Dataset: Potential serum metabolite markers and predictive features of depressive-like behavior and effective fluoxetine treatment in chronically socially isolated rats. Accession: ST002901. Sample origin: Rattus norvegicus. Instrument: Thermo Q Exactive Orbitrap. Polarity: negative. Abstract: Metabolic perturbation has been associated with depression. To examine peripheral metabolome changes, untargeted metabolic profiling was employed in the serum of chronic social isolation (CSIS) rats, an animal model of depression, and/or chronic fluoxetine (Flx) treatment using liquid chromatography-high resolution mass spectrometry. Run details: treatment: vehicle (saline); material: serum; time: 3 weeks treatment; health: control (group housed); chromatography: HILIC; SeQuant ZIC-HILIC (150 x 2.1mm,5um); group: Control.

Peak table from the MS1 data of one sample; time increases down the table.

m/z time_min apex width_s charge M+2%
428.0654 3.20 2.1e4 19 - -
206.0463 3.25 3.8e5 16 1 -
491.0324 3.25 6.4e4 13 - -
595.3848 3.25 4.6e4 19 - -
324.9692 3.25 2.9e4 13 - -
245.0256 3.25 2.8e4 13 - -
316.7389 3.31 3.6e5 10 - -
360.0936 3.31 1.4e5 13 - -
197.8085 3.31 1.3e5 19 - -
66.0097 3.31 1.2e5 143 - -
195.8115 3.31 1.2e5 19 - -
112.9730 3.31 8.4e4 16 - -
333.0746 3.31 8.1e4 13 - -
121.0670 3.31 7.6e4 23 - -
417.1402 3.31 5.4e4 13 - -
162.8401 3.31 4.0e4 16 - -
436.0930 3.31 1.2e4 16 - -
323.0593 3.47 5.3e5 16 - -
71.0139 3.47 4.1e5 16 - -
154.0157 3.47 3.7e5 13 - -
103.0047 3.47 3.4e5 22 - -
163.0411 3.47 3.4e5 16 - -
116.9299 3.47 3.1e5 16 - -
108.0229 3.47 2.4e5 13 - -
200.0573 3.47 2.1e5 13 - -
133.0155 3.47 2.0e5 16 - -
203.0025 3.47 1.7e5 16 - -
403.1972 3.47 1.6e5 23 - -
343.1397 3.47 1.4e5 10 - -
113.0258 3.47 1.0e5 19 - -
150.9989 3.47 9.5e4 23 - -
140.9874 3.47 9.3e4 23 - -
152.0126 3.52 5.6e5 13 - -
115.0414 3.52 5.5e5 13 - -
496.2736 3.52 4.5e5 13 - -
164.0519 3.52 4.4e5 10 - -
284.9685 3.52 4.2e5 13 - -
145.0517 3.52 4.2e5 13 - -
160.0625 3.52 3.9e5 13 - -
89.0280 3.52 3.6e5 55 - -
134.0504 3.52 3.5e5 10 - -
83.0254 3.52 2.9e5 13 - -
510.2525 3.52 2.4e5 10 - -
131.0361 3.52 2.4e5 13 - -
73.0296 3.52 2.4e5 19 - -
217.0169 3.52 2.4e5 19 - -
72.9932 3.52 2.3e5 16 - -
453.1767 3.52 2.2e5 16 - -
593.3701 3.52 2.2e5 13 - -
255.9923 3.52 2.1e5 19 - -
89.0205 3.52 2.1e5 19 - -
311.1683 3.52 2.0e5 19 - -
149.0464 3.52 2.0e5 36 - -
101.0254 3.52 1.9e5 19 - -
325.1843 3.52 1.9e5 16 - -
265.1473 3.52 1.9e5 13 - -
579.3905 3.52 1.9e5 16 - -
159.0672 3.52 1.7e5 13 - -
89.0471 3.52 1.7e5 16 - -
203.0569 3.52 1.6e5 19 - -
345.1551 3.52 1.6e5 16 - -
178.0518 3.52 1.6e5 13 - -
166.0519 3.52 1.6e5 19 - -
89.0026 3.52 1.6e5 29 - -
142.0519 3.52 1.6e5 19 - -
345.0220 3.52 1.4e5 22 - -
293.1764 3.52 1.4e5 10 - -
89.0342 3.52 1.1e5 16 - -
446.1224 3.52 1.0e5 19 - -
130.9311 3.52 1.0e5 19 - -
63.9925 3.52 1.0e5 19 - -
688.9365 3.52 9.4e4 16 - -
231.9320 3.52 8.4e4 32 - -
198.0234 3.52 8.3e4 19 - -
105.0205 3.52 7.4e4 26 - -
135.0294 3.52 6.5e4 29 - -
427.1977 3.52 6.4e4 22 - -
175.0619 3.52 6.4e4 29 - -
183.0056 3.52 5.9e4 19 - -
86.0001 3.58 5.1e5 26 - -
411.0807 3.58 4.7e5 10 - -
99.0096 3.58 4.4e5 13 - -
91.0043 3.58 4.2e5 94 - -
171.9836 3.58 4.2e5 13 - -
199.0733 3.58 4.2e5 13 - -
118.9054 3.58 3.8e5 29 - -
147.0310 3.58 2.9e5 19 - -
268.9969 3.58 2.8e5 10 - -
100.9346 3.58 2.6e5 32 - -
132.8690 3.58 2.4e5 39 - -
218.9662 3.58 2.0e5 16 - -
92.0263 3.58 2.0e5 16 - -
79.9576 3.58 1.9e5 19 - -
151.0410 3.58 1.8e5 16 - -
201.0232 3.58 1.7e5 16 - -
155.8752 3.58 1.7e5 19 - -
246.0077 3.58 1.6e5 29 - -
144.9245 3.58 1.4e5 19 - -
132.0466 3.58 1.4e5 13 - -
96.0099 3.58 1.3e5 49 - -
89.0478 3.58 1.3e5 32 - -
90.0268 3.58 1.2e5 16 - -
84.9911 3.58 1.1e5 19 - -
79.9552 3.58 1.0e5 16 - -
130.0521 3.58 1.0e5 13 - -
148.0414 3.58 9.5e4 13 - -
195.0438 3.58 9.2e4 10 - -
113.0005 3.58 8.2e4 26 - -
287.0577 3.63 5.0e5 16 - -
134.8959 3.63 3.7e5 16 - -
178.8812 3.63 3.1e5 13 - -
216.8946 3.63 2.8e5 19 - -
434.0162 3.63 1.9e5 10 - -
218.9967 3.63 1.5e5 13 - -
93.0101 3.63 5.7e4 45 - -
457.9548 3.68 6.2e4 10 - -
185.0229 3.79 4.9e5 13 - -
289.0022 3.79 1.8e5 29 - -
239.0774 3.79 1.5e5 16 - -
187.0200 3.79 1.3e5 13 - -
181.0184 3.79 9.7e4 23 - -
74.0248 3.79 8.5e4 16 - -
98.0256 3.79 6.7e4 13 - -
190.0186 3.79 5.8e4 16 - -
89.0343 3.79 4.5e4 16 - -
160.9924 3.79 4.1e4 16 - -
308.1171 3.79 3.3e4 23 - -
150.0331 3.79 2.9e4 16 - -
196.0549 3.79 2.7e4 13 - -
101.9348 3.79 2.2e4 43 - -
153.0315 3.79 1.1e4 49 - -
209.0420 3.85 5.6e5 16 1 -
92.0351 3.85 2.8e5 95 - -
230.0130 3.85 2.2e5 26 1 -
212.0417 3.85 2.1e5 16 - -
301.9586 3.85 1.8e5 13 - -
116.0366 3.85 1.4e5 16 - -
257.0780 3.85 9.2e4 13 - -
197.8085 3.85 9.0e4 16 - -
195.8114 3.85 8.0e4 13 - -
144.0676 3.85 7.7e4 16 - -
357.0825 3.85 6.9e4 16 - -
199.8057 3.85 5.2e4 16 - -
307.1395 3.85 3.3e4 16 - -
306.1015 3.85 2.5e4 33 - -
124.0415 3.85 2.1e4 46 - -
232.0005 3.85 1.5e4 16 - -
273.0776 3.85 1.3e4 16 - -
174.0779 3.85 1.3e4 39 - -
89.0065 3.85 1.2e4 46 - -
194.0498 3.90 4.9e5 26 - -
203.9976 3.90 4.1e5 26 1 4
277.0734 3.90 2.4e5 23 1 -
244.0634 3.90 1.8e5 16 - -
320.0734 3.90 7.1e4 10 - -
182.0315 3.90 6.7e4 23 - -
115.0220 3.90 6.7e4 26 - -
214.8806 3.90 6.5e4 29 - -
274.0739 3.90 6.5e4 13 - -
420.0783 3.90 6.2e4 13 - -
330.0764 3.90 5.4e4 10 - -
233.0127 3.90 4.2e4 26 - -
243.0669 3.90 4.1e4 13 - -
260.0231 3.90 3.9e4 26 - -
251.0522 3.90 3.7e4 13 - -
304.0846 3.90 3.0e4 13 - -
223.0091 3.90 2.8e4 20 - -
216.8772 3.90 2.8e4 23 - -
370.1351 3.90 2.7e4 13 - -
62.0011 3.90 2.3e4 23 - -
267.0812 3.90 2.0e4 13 - -
281.0876 3.90 1.8e4 20 - -
226.0574 3.90 1.5e4 23 - -
288.9746 3.90 1.4e4 20 - -
129.9769 3.90 1.1e4 26 - -
90.0196 3.90 1.1e4 43 - -
186.0463 3.96 3.0e5 36 1 33
216.0565 3.96 2.9e5 33 - -
347.0845 3.96 2.7e5 13 - -
372.1773 3.96 1.2e5 20 1 -
307.0840 3.96 1.2e5 20 - -
202.0728 3.96 9.8e4 13 - -
248.0773 3.96 6.5e4 13 - -
204.0882 3.96 6.1e4 16 - -
284.0887 3.96 6.1e4 13 - -
276.0771 3.96 5.9e4 23 - -
439.2254 3.96 3.6e4 16 - -
89.0352 3.96 3.3e4 26 - -
85.0299 3.96 2.8e4 33 - -
197.0461 3.96 2.8e4 16 - -
642.3863 3.96 2.6e4 23 - -
306.0877 3.96 2.4e4 20 - -
196.0458 3.96 2.3e4 29 - -
210.0262 3.96 1.9e4 16 - -
167.0237 3.96 1.9e4 13 - -
107.0515 3.96 1.9e4 26 - -
221.0781 3.96 1.8e4 13 - -
161.8855 3.96 1.7e4 16 - -
110.0009 3.96 1.5e4 49 - -
249.0075 3.96 1.4e4 23 - -
191.0206 3.96 1.1e4 39 - -
267.0469 3.96 1.1e4 13 - -
194.0426 4.01 5.4e5 16 - -
131.0474 4.01 5.3e5 16 - -
246.0667 4.01 2.7e5 26 1 32
86.0001 4.01 2.6e5 23 - -
89.0222 4.01 2.5e5 66 - -
233.0840 4.01 1.8e5 13 - -
137.0368 4.01 8.8e4 13 - -
89.0475 4.01 6.3e4 79 - -
637.3962 4.01 4.6e4 16 1 -
232.0876 4.01 4.4e4 10 - -
201.0583 4.01 4.1e4 39 - -
261.0785 4.01 3.3e4 56 - -
231.0683 4.01 3.2e4 29 - -
305.0684 4.01 3.0e4 26 - -
173.0270 4.01 2.2e4 43 - -
275.0574 4.01 2.0e4 36 - -
291.0891 4.01 1.8e4 20 - -
302.0145 4.01 1.5e4 13 - -
239.9975 4.06 3.8e5 23 1 5
61.9865 4.06 1.7e5 10 - -
160.0414 4.06 8.7e4 23 - -
286.1407 4.06 7.0e4 20 - -
277.0558 4.06 6.3e4 13 - -
358.0777 4.06 6.3e4 23 - -
162.9409 4.06 5.5e4 23 - -
295.0821 4.06 5.3e4 16 - -
378.0321 4.06 4.8e4 23 - -
298.0777 4.06 2.8e4 20 - -
279.0260 4.06 2.8e4 29 - -
231.9438 4.06 2.2e4 23 - -
160.9365 4.06 1.9e4 20 - -
324.9746 4.06 1.9e4 16 - -
88.0046 4.06 1.7e4 46 - -
116.9222 4.06 1.4e4 95 - -
201.0232 4.06 1.1e4 20 - -
241.8992 4.12 3.9e5 20 - -
62.9853 4.12 1.8e5 23 - -
161.9146 4.12 9.1e4 16 - -
242.0344 4.12 8.8e4 13 - -
240.9023 4.12 8.4e4 20 - -
250.0756 4.12 6.4e4 16 - -
245.8948 4.12 5.9e4 20 - -
248.9218 4.12 5.5e4 29 - -
275.0163 4.12 5.2e4 26 - -
103.9213 4.12 5.2e4 16 - -
195.9067 4.12 5.0e4 20 - -
408.1510 4.12 4.9e4 23 - -
225.0444 4.12 4.3e4 16 - -
260.0022 4.12 3.3e4 20 - -
186.9064 4.12 2.5e4 16 - -
419.2570 4.12 2.4e4 26 - -
239.0523 4.12 2.3e4 16 - -
239.9041 4.12 2.1e4 16 - -
415.2251 4.12 1.9e4 20 - -
275.1248 4.12 1.8e4 16 - -
323.0596 4.12 1.8e4 20 - -
313.0710 4.12 1.8e4 13 - -
297.0614 4.12 1.6e4 95 - -
190.0527 4.12 1.3e4 43 - -
232.0081 4.12 1.2e4 33 - -
180.0129 4.12 1.2e4 20 - -
156.0062 4.12 1.1e4 36 - -
159.0310 4.12 1.0e4 36 - -
220.0467 4.17 3.6e5 16 1 -
346.0778 4.17 2.8e5 13 - -
243.8992 4.17 2.1e5 20 - -
61.9901 4.17 2.0e5 20 - -
124.9852 4.17 1.6e5 10 - -
116.9084 4.17 1.5e5 20 - -
61.9906 4.17 8.8e4 29 - -
61.9910 4.17 7.2e4 16 - -
245.0475 4.17 6.7e4 39 - -
361.0629 4.17 5.9e4 29 1 28
255.0181 4.17 5.7e4 13 - -
61.9937 4.17 4.9e4 13 - -
181.9961 4.17 4.8e4 16 - -
89.0337 4.17 4.0e4 69 - -
333.0284 4.17 3.9e4 16 - -
157.0140 4.17 3.9e4 39 - -
463.1124 4.17 3.7e4 13 - -
283.0418 4.17 3.5e4 13 - -
375.0865 4.17 3.1e4 16 - -
154.0157 4.17 3.0e4 13 - -
341.0812 4.17 2.8e4 16 - -
461.0966 4.17 1.9e4 39 - -
366.0673 4.17 1.6e4 20 - -
249.8491 4.17 1.5e4 16 - -
333.0633 4.17 1.4e4 20 - -
318.0635 4.17 1.4e4 23 - -
468.2081 4.17 1.2e4 13 - -
283.0822 4.23 3.1e5 20 1 -
241.9767 4.23 2.8e5 13 - -
583.2667 4.23 6.4e4 23 1 -
347.0376 4.23 4.1e4 13 - -
222.9922 4.23 3.1e4 23 - -
172.0625 4.23 2.9e4 20 - -
343.9693 4.23 2.0e4 16 - -
179.0358 4.28 1.6e5 23 1 -
135.0464 4.28 1.6e5 20 - -
314.0816 4.28 9.9e4 23 1 -
151.0081 4.28 6.8e4 20 - -
609.3646 4.28 6.2e4 20 1 -
239.0776 4.28 5.9e4 23 - -
258.0079 4.28 4.8e4 13 - -
380.1746 4.28 3.3e4 29 - -
173.9874 4.28 3.1e4 16 - -
119.9483 4.28 2.6e4 20 - -
273.0422 4.28 2.5e4 33 - -
758.2885 4.28 2.5e4 20 - -
215.0680 4.28 2.4e4 20 - -
244.0511 4.28 1.9e4 26 - -
158.0469 4.28 1.7e4 36 - -
198.0415 4.28 1.4e4 16 - -
232.0829 4.28 9.0e3 20 - -
112.9870 4.34 4.1e5 33 1 -
185.0229 4.34 1.8e5 16 - -
512.2682 4.34 1.6e5 16 1 -
197.8086 4.34 1.4e5 63 - -
133.0519 4.34 1.0e5 16 - -
303.0719 4.34 7.6e4 23 1 -
187.0200 4.34 6.3e4 16 - -
166.0518 4.34 5.7e4 53 - -
195.0604 4.34 2.8e4 20 - -
391.2255 4.34 2.7e4 23 - -
392.0478 4.34 2.7e4 23 - -
322.1326 4.34 2.4e4 10 - -
371.1280 4.34 1.8e4 13 - -
161.0273 4.34 1.2e4 33 - -
173.0465 4.34 1.2e4 43 - -
177.0777 4.34 9.5e3 20 - -
165.0202 4.34 8.5e3 33 - -
145.0783 4.39 5.5e5 20 1 -
251.0861 4.39 1.8e5 20 - -
142.0520 4.39 1.7e5 23 - -
155.0031 4.39 1.5e5 16 - -
716.2786 4.39 6.0e4 16 1 -
218.9971 4.39 3.6e4 20 - -
245.1142 4.39 3.3e4 16 - -
341.1174 4.39 2.9e4 16 - -
238.9635 4.39 2.4e4 13 - -
215.0427 4.39 2.1e4 13 - -
287.0633 4.39 1.8e4 13 - -
100.0413 4.39 1.5e4 23 - -
343.1396 4.39 1.4e4 13 - -
398.1011 4.45 1.0e5 23 1 31
137.0256 4.45 1.0e5 20 - -
335.1347 4.45 8.3e4 16 - -
140.0114 4.45 7.3e4 16 - -
655.1521 4.45 7.1e4 13 - -
317.0697 4.45 6.3e4 23 - -
231.0988 4.45 5.8e4 16 - -
503.1039 4.45 5.5e4 13 - -
377.1453 4.45 4.8e4 13 - -
425.0896 4.45 4.7e4 13 - -
287.0902 4.45 4.5e4 13 - -
733.2815 4.45 3.3e4 16 1 -
93.0101 4.45 3.2e4 23 - -
405.2128 4.45 3.2e4 26 - -
89.0356 4.45 2.9e4 43 - -
447.1141 4.45 2.8e4 13 - -
139.0082 4.45 1.8e4 13 - -
149.0351 4.45 1.6e4 36 - -
304.0858 4.45 1.6e4 20 - -
89.0380 4.45 1.4e4 39 - -
297.0912 4.45 1.3e4 16 - -
221.0126 4.45 9.1e3 20 - -
390.0678 4.50 4.2e5 20 1 3
91.0043 4.50 3.5e5 30 - -
126.9371 4.50 2.3e5 33 - -
227.9976 4.50 2.1e5 16 - -
176.0572 4.50 2.1e5 20 - -
246.0077 4.50 1.4e5 20 - -
711.3002 4.50 1.3e5 16 1 -
363.0488 4.50 1.2e5 16 1 32
151.0410 4.50 1.1e5 20 - -
297.1189 4.50 9.0e4 16 - -
199.0385 4.50 7.6e4 16 - -
188.9504 4.50 7.1e4 43 - -
545.0605 4.50 5.6e4 16 - -
303.0178 4.50 4.8e4 20 - -
138.0319 4.50 3.4e4 43 - -
145.0153 4.50 3.2e4 33 - -
451.9723 4.50 3.0e4 20 - -
225.9856 4.50 2.9e4 16 - -
490.9732 4.50 2.8e4 13 - -
451.0544 4.50 2.5e4 13 - -
270.1094 4.50 2.1e4 13 - -
253.0929 4.50 1.9e4 43 - -
227.0236 4.50 1.7e4 13 - -
146.0292 4.50 1.6e4 16 - -
511.2548 4.50 1.6e4 13 - -
464.0957 4.50 1.4e4 26 - -
181.0185 4.50 1.3e4 16 - -
211.0288 4.50 1.3e4 49 - -
725.2781 4.50 1.2e4 16 - -
155.9531 4.50 1.2e4 30 - -
677.1057 4.56 8.7e4 16 1 -
79.9561 4.56 7.6e4 16 - -
